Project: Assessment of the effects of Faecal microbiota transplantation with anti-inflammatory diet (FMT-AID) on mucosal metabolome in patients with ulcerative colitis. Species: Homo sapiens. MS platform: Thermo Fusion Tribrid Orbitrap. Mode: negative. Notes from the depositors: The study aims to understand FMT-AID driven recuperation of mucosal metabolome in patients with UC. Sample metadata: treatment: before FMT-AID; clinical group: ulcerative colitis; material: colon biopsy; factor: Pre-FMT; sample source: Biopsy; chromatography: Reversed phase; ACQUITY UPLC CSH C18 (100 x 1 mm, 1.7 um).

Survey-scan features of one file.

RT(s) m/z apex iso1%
145 116.9284 1.0e6 -
145 175.0247 4.4e5 6
146 350.1094 2.6e5 14
146 180.0666 1.4e5 -
148 248.0541 2.4e5 9
150 130.0508 5.7e5 7
153 89.0243 2.6e6 -
153 112.9855 7.8e5 -
155 289.0679 2.6e6 11
155 243.0624 2.1e6 10
155 306.0581 8.1e5 10
155 279.0391 5.4e5 9
155 302.0454 5.2e5 11
155 311.0498 1.7e5 12
157 91.0035 4.8e6 -
162 91.0035 4.9e6 -
162 89.0243 2.6e6 -
166 105.0192 1.7e5 -
168 91.0035 4.9e6 -
168 116.9284 1.1e6 -
168 75.0086 7.8e5 -
171 96.9599 5.0e5 -
173 91.0035 5.0e6 -
173 89.0243 2.6e6 -
175 282.0845 2.4e5 11
177 103.0399 4.0e5 5
178 267.0737 1.7e6 11
178 116.9284 1.1e6 -
178 335.0611 1.7e5 11
180 91.0035 4.9e6 -
182 216.0336 2.0e5 8
185 91.0035 5.2e6 -
187 257.0781 2.3e5 10
189 338.9889 4.9e5 -
189 611.1451 2.0e5 21
191 112.9854 8.7e5 -
196 75.0086 6.5e5 -
198 347.0400 2.0e5 11
205 91.0035 5.2e6 -
205 207.9312 3.0e5 -
210 116.9284 1.2e6 -
210 320.0625 7.2e5 12
210 235.9262 5.1e5 4
212 302.0519 2.0e5 13
219 116.9284 1.1e6 -
219 112.9854 9.3e5 -
221 91.0035 5.2e6 -
223 174.9560 8.1e5 -
226 91.0035 4.8e6 -
228 312.0951 3.3e5 12
228 260.0236 1.8e5 10
230 91.0035 5.2e6 -
230 89.0242 2.4e6 -
230 362.0509 2.0e5 11
235 267.0737 9.2e6 11
235 335.0611 7.4e5 11
235 535.1544 3.9e5 18
235 330.0693 3.2e5 11
235 303.0503 2.5e5 11
235 397.0315 1.3e5 13
237 282.0845 1.5e6 11
237 328.0900 1.5e5 12
237 350.0720 1.5e5 11
239 131.0348 8.7e5 6
239 112.9855 7.3e5 -
244 91.0035 5.2e6 -
247 89.0243 2.4e6 -
247 160.9354 3.3e5 -
247 251.0787 1.6e5 12
249 91.0035 5.4e6 -
249 587.1260 1.9e5 22
249 343.0672 1.6e5 16
251 303.0835 1.5e5 14
253 571.1311 2.8e5 22
255 181.0367 7.9e5 6
256 91.0035 5.2e6 -
256 89.0243 2.3e6 -
256 112.9855 9.5e5 -
256 365.1355 2.2e5 18
258 277.0865 1.6e5 9
260 89.0243 2.4e6 -
260 245.1144 1.6e5 10
262 283.0686 9.9e5 11
262 232.0592 3.5e5 9
262 294.0298 2.8e5 12
262 474.0733 2.0e5 23
262 548.1039 1.6e5 17
262 223.0725 1.5e5 -
262 308.9943 1.5e5 10
264 164.0716 7.6e5 9
264 166.9985 2.4e5 7
265 116.9284 1.1e6 -
265 190.0179 2.1e5 6
265 274.0934 1.6e5 12
267 571.1310 6.5e5 19
267 587.1259 5.0e5 19
269 116.9284 1.1e6 -
269 253.0831 5.6e5 11
271 388.0652 1.3e5 -
272 165.0417 1.5e5 -
